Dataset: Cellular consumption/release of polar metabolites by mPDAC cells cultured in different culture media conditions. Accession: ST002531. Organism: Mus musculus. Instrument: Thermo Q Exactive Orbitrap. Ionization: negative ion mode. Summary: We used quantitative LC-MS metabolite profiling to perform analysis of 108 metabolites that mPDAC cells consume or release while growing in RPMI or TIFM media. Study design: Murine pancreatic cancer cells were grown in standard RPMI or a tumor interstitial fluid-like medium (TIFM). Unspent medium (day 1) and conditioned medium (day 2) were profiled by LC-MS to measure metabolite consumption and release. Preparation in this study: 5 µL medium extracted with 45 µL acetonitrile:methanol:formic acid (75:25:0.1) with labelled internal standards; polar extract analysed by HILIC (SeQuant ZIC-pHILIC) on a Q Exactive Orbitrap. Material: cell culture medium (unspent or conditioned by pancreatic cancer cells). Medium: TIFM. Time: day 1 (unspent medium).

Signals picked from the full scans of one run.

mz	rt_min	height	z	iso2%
98.968	10.13	1.0e6	-	-
76.971	10.13	3.7e5	-	-
300.979	10.15	8.2e5	-	-
84.010	10.17	3.0e6	-	-
297.975	10.17	2.7e6	-	-
299.972	10.17	2.7e5	-	-
235.955	10.19	4.2e5	-	-
375.953	10.19	3.7e5	1	14
172.959	10.21	3.7e6	-	-
104.000	10.21	1.4e6	-	-
76.032	10.21	1.3e6	-	-
208.936	10.21	7.5e5	-	-
232.927	10.21	3.7e5	-	-
173.959	10.21	3.4e5	1	-
107.046	10.23	4.5e6	-	-
102.057	10.23	3.6e5	-	-
210.933	10.23	3.2e5	-	-
110.986	10.23	2.7e5	-	-
74.025	10.25	3.5e6	-	-
281.013	10.25	1.6e6	-	-
76.971	10.25	3.9e5	-	-
287.111	10.25	3.9e5	1	-
284.101	10.25	2.7e5	1	-
94.981	10.27	1.6e7	-	-
74.025	10.27	5.4e6	-	-
278.003	10.27	9.6e5	-	-
76.032	10.29	7.7e6	-	-
107.046	10.29	7.6e6	-	-
98.968	10.29	7.6e5	-	-
95.981	10.29	7.4e5	-	-
306.079	10.29	5.1e5	-	-
104.036	10.31	4.9e6	-	-
320.014	10.31	9.2e5	1	7
325.031	10.31	5.3e5	-	-
266.942	10.31	3.0e5	-	-
76.032	10.33	9.9e6	-	-
74.025	10.33	9.0e6	1	1
318.107	10.33	6.9e5	-	-
188.964	10.33	4.6e5	-	-
78.960	10.33	4.6e5	-	-
110.986	10.35	3.2e6	1	1
146.047	10.37	7.3e7	1	1
263.057	10.37	3.2e5	-	-
150.061	10.39	1.3e6	-	-
258.040	10.39	5.1e5	-	-
182.060	10.39	4.0e5	-	-
76.971	10.39	3.1e5	-	-
151.064	10.40	4.5e7	1	1
174.042	10.40	1.7e7	1	-
244.061	10.40	1.9e6	1	-
146.041	10.40	5.4e5	-	-
146.053	10.40	4.8e5	-	-
130.052	10.40	3.2e5	-	-
146.052	10.42	4.1e5	-	-
180.992	10.42	3.8e5	-	-
298.118	10.42	2.9e5	-	-
94.981	10.44	1.5e7	-	-
104.000	10.44	1.3e6	1	-
168.029	10.44	2.7e5	-	-
128.036	10.46	3.3e6	1	-
194.050	10.46	2.8e6	-	-
133.053	10.46	1.5e6	-	-
180.110	10.46	5.8e5	-	-
146.042	10.46	5.2e5	-	-
174.090	10.48	1.7e6	1	-
131.084	10.48	4.4e5	-	-
152.048	10.50	7.2e6	-	-
136.045	10.54	3.9e7	-	-
160.063	10.58	3.9e5	-	-
136.038	10.58	2.7e5	-	-
136.050	10.60	3.6e5	1	99
135.041	10.62	1.3e6	-	-
76.040	10.62	7.6e5	-	-
119.018	10.62	3.1e5	-	-
136.045	10.64	5.3e7	1	1
132.031	10.64	3.8e7	1	1
94.981	10.64	1.5e7	-	-
104.000	10.64	1.3e6	-	-
191.021	10.64	4.1e5	-	-
76.971	10.64	3.7e5	-	-
291.065	10.64	3.4e5	-	-
121.034	10.68	1.0e7	-	-
76.040	10.68	1.2e6	-	-
120.030	10.68	4.0e5	-	-
305.998	10.70	5.5e5	-	-
310.011	10.72	8.0e5	-	-
85.030	10.74	6.3e5	1	-
90.019	10.74	4.2e5	-	-
94.981	10.76	1.6e7	-	-
129.020	10.76	8.9e6	1	1
98.968	10.76	5.7e5	-	-
173.040	10.76	2.7e5	-	-
100.986	10.78	4.3e5	-	-
163.036	10.78	3.0e5	-	-
84.010	10.80	2.9e6	-	-
90.020	10.80	8.3e5	-	-
181.046	10.82	1.2e7	1	1
175.026	10.82	2.5e6	1	1
210.030	10.82	2.5e6	1	1
323.031	10.82	7.0e5	1	-
180.043	10.84	4.4e5	-	-
117.020	10.88	1.6e7	1	1
73.030	10.88	3.7e5	-	-
147.031	10.90	1.6e7	1	1
94.981	10.90	1.5e7	-	-
112.053	10.92	2.1e6	1	-
76.971	10.92	3.5e5	-	-
172.959	10.98	4.8e6	-	-
98.968	10.98	5.1e5	-	-
173.959	10.98	4.2e5	1	-
208.936	10.98	3.9e5	-	-
154.949	10.98	3.3e5	-	-
174.956	10.98	2.8e5	-	-
232.927	11.00	4.7e5	-	-
96.978	11.00	4.5e5	-	-
235.955	11.00	4.3e5	-	-
145.015	11.06	1.5e7	1	1
98.968	11.06	5.2e5	-	-
76.971	11.06	3.8e5	-	-
84.010	11.08	2.8e6	-	-
239.019	11.08	6.6e5	1	8
247.033	11.08	5.5e5	-	-
318.982	11.08	4.0e5	1	8
164.040	11.08	3.7e5	1	-
160.027	11.08	2.7e5	1	-
150.032	11.10	6.0e6	-	-
101.025	11.10	1.2e6	1	-
105.039	11.10	3.2e5	-	-
229.014	11.14	3.4e6	1	1
306.992	11.14	5.7e5	-	-
78.960	11.14	5.6e5	-	-
384.970	11.14	3.4e5	1	-
402.981	11.14	3.2e5	1	-
140.013	11.16	9.3e6	1	1
191.021	11.16	5.1e5	1	-
252.926	11.16	3.4e5	-	-
459.035	11.16	3.2e5	-	-
96.970	11.18	9.6e6	-	-
98.968	11.18	4.7e5	-	-
326.992	11.20	1.4e6	1	3
237.991	11.22	4.9e5	-	-
424.969	11.22	3.2e5	-	-
196.897	11.24	2.9e5	-	-
96.970	11.26	3.0e7	-	-
194.948	11.28	1.2e7	1	2
292.926	11.28	6.3e6	1	3
176.937	11.28	2.5e6	-	-
78.960	11.28	1.7e6	-	-
390.904	11.28	1.3e6	-	-
98.968	11.28	4.2e5	-	-
488.881	11.28	3.1e5	-	-
133.015	11.30	1.6e7	-	-
96.974	11.30	2.8e5	-	-
512.827	11.34	3.2e5	-	-
136.025	11.36	3.6e5	-	-
134.019	11.38	5.3e6	-	-
228.085	11.38	3.3e5	-	-
133.009	11.40	9.2e5	-	-
235.006	11.40	3.6e5	-	-
133.007	11.40	2.7e5	-	-
230.993	11.42	2.3e6	1	3
133.010	11.42	1.1e6	-	-
71.014	11.42	3.0e5	-	-
133.015	11.46	1.6e8	1	1
137.029	11.46	2.6e7	1	1
115.005	11.46	4.8e6	1	-
275.024	11.46	9.2e5	1	-
119.018	11.46	7.6e5	-	-
136.025	11.46	6.0e5	-	-
133.011	11.49	1.2e6	-	-
259.024	11.49	6.8e5	1	-
132.999	11.51	3.0e5	-	-
179.058	11.53	5.1e6	1	1
128.036	11.53	1.9e6	-	-
321.066	11.53	3.7e5	1	-
316.957	11.53	3.1e5	-	-
277.035	11.58	4.5e5	-	-
254.915	11.64	1.3e6	-	-
314.883	11.64	4.9e5	-	-
314.968	11.64	4.4e5	1	-
84.010	11.66	2.6e6	-	-
84.010	11.72	2.4e6	-	-
174.948	11.78	1.8e6	-	-
348.915	11.78	6.8e5	1	-
234.916	11.78	4.0e5	-	-
252.926	11.80	1.6e6	-	-
104.000	11.80	9.4e5	-	-
330.905	11.80	7.0e5	1	8
236.990	11.80	4.8e5	-	-
312.894	11.80	3.2e5	-	-
426.893	11.80	3.0e5	1	15
270.937	11.82	3.4e5	-	-
96.970	11.90	2.9e6	-	-
262.965	11.94	6.5e5	-	-
187.997	11.94	3.2e5	-	-
425.084	11.96	1.3e6	1	9
175.038	11.96	1.0e6	1	2
132.031	11.96	4.2e5	-	-
98.968	11.96	4.0e5	-	-
340.943	11.96	3.1e5	1	-
184.987	11.98	4.3e6	1	1
259.024	11.98	2.7e6	1	2
104.000	11.98	8.8e5	-	-
100.987	12.00	3.9e5	-	-
432.991	12.00	3.9e5	1	6
288.962	12.00	3.1e5	-	-
366.940	12.00	3.0e5	1	9
337.003	12.02	3.5e5	1	-
94.981	12.08	7.0e6	-	-
84.010	12.08	2.3e6	-	-
172.959	12.14	2.4e6	-	-
100.986	12.20	4.2e5	-	-
172.959	12.26	3.1e6	-	-
173.959	12.26	2.9e5	1	-
232.927	12.28	3.8e5	-	-
340.943	12.38	5.4e5	1	9
418.921	12.38	3.1e5	1	11
166.976	12.40	9.5e6	1	1
244.954	12.40	2.6e6	1	3
322.933	12.40	9.6e5	-	-
94.981	12.42	9.0e6	1	-
84.010	12.42	2.2e6	-	-
78.960	12.42	9.5e5	-	-
98.968	12.42	3.4e5	-	-
611.152	12.44	8.5e5	1	9
305.071	12.44	5.5e5	2	-
194.908	12.52	4.4e5	-	-
84.010	12.58	2.0e6	-	-
129.020	12.63	6.7e5	-	-
270.927	12.63	5.5e5	-	-
96.961	12.65	1.3e6	-	-
372.974	12.71	2.2e6	1	5
371.978	12.71	5.9e5	-	-
94.981	12.73	9.1e6	-	-
294.996	12.73	2.9e6	1	4
84.010	12.73	1.7e6	-	-
96.961	12.73	1.5e6	-	-
194.929	12.73	1.2e6	-	-
85.030	12.73	5.2e5	-	-
179.031	12.73	4.9e5	-	-
87.009	12.73	4.6e5	-	-
173.011	12.75	1.7e7	1	1
129.020	12.75	4.2e6	1	-
288.989	12.75	1.1e6	1	-
293.999	12.75	7.0e5	-	-
191.012	12.77	1.1e6	-	-
191.009	12.79	4.3e5	-	-
197.041	12.81	5.6e6	-	-
111.010	12.81	2.4e6	1	-
191.021	12.85	1.6e8	1	1
96.970	12.85	1.4e6	-	-
191.028	12.88	9.4e5	-	-
94.981	12.90	9.8e6	-	-
94.981	12.96	1.0e7	-	-
212.061	12.96	9.9e5	-	-
100.986	12.96	4.8e5	-	-
131.084	13.04	1.3e6	1	-
94.981	13.12	1.1e7	1	-
84.010	13.12	1.8e6	-	-
104.000	13.12	6.1e5	-	-
76.971	13.12	3.0e5	-	-
95.981	13.14	4.7e5	-	-
94.981	13.16	1.1e7	1	-
84.010	13.20	1.8e6	-	-
94.981	13.32	1.1e7	-	-
249.027	13.41	3.2e5	1	-
95.981	13.45	4.7e5	-	-
76.971	13.45	3.0e5	-	-
172.959	13.47	5.5e6	-	-
112.053	13.55	4.5e5	-	-
179.031	13.55	3.8e5	-	-
172.959	13.57	5.5e6	-	-
84.010	13.57	1.6e6	-	-
129.020	13.57	3.8e5	1	-
134.037	13.57	3.5e5	-	-
94.981	13.61	1.1e7	-	-
128.036	13.63	5.3e5	-	-
128.036	13.71	5.2e5	-	-
76.971	13.77	3.0e5	-	-
112.053	13.81	4.1e5	-	-
128.036	13.83	4.7e5	-	-
95.981	13.89	5.0e5	-	-
100.986	13.89	4.9e5	-	-
84.010	13.95	1.4e6	-	-
145.099	14.03	9.0e5	-	-
76.971	14.03	3.2e5	-	-
94.981	14.05	1.2e7	1	-
172.959	14.07	8.9e6	-	-
95.981	14.07	5.1e5	-	-
84.010	14.17	1.6e6	-	-
76.971	14.17	3.1e5	-	-
100.987	14.23	4.6e5	-	-
94.981	14.27	1.2e7	-	-
94.981	14.33	1.2e7	-	-
95.981	14.35	5.3e5	-	-
104.000	14.41	4.3e5	-	-
76.971	14.41	3.2e5	-	-
100.986	14.45	5.1e5	-	-
95.981	14.57	5.1e5	-	-
76.971	14.63	3.4e5	-	-
179.126	14.65	2.8e6	-	-
95.981	14.67	5.4e5	-	-
94.981	14.69	1.2e7	-	-
172.959	14.69	9.2e6	-	-
104.000	14.73	4.7e5	-	-
95.981	14.75	5.6e5	-	-
84.010	14.83	1.4e6	-	-
100.986	14.95	5.3e5	-	-
104.000	14.95	3.9e5	-	-
76.971	14.99	3.2e5	-	-
100.986	15.07	5.0e5	-	-
94.981	15.09	1.2e7	1	-
84.010	15.15	1.3e6	-	-
94.981	15.19	1.3e7	-	-
100.986	15.19	4.7e5	-	-
95.981	15.21	5.4e5	-	-
272.885	15.23	1.2e6	-	-
94.981	15.29	1.2e7	-	-
100.986	15.29	5.3e5	-	-
95.981	15.29	5.2e5	-	-
192.913	15.34	3.1e5	-	-
94.981	15.38	1.2e7	-	-
194.908	15.38	6.6e6	-	-
172.959	15.38	5.2e6	-	-
116.930	15.38	2.5e6	-	-
195.908	15.38	9.9e5	-	-
76.971	15.38	3.3e5	-	-
196.905	15.40	2.7e5	-	-
76.971	15.48	3.3e5	-	-
84.010	15.58	1.4e6	-	-
100.986	15.60	5.0e5	-	-
94.981	15.72	1.3e7	1	-
172.959	15.72	5.4e6	-	-
95.981	15.72	6.0e5	-	-
100.986	15.72	5.2e5	-	-
76.971	15.74	4.0e5	-	-
76.971	15.80	3.1e5	-	-
95.981	15.82	5.4e5	-	-
84.010	15.86	1.3e6	-	-
172.959	15.88	5.2e6	-	-
95.981	16.00	5.8e5	-	-
94.981	16.02	1.3e7	-	-
172.959	16.04	5.3e6	-	-
95.981	16.13	5.7e5	-	-
100.986	16.13	5.1e5	-	-
76.971	16.13	3.2e5	-	-
84.010	16.21	1.0e6	-	-
76.971	16.27	3.3e5	-	-
172.959	16.31	5.6e6	-	-
94.981	16.35	1.3e7	-	-
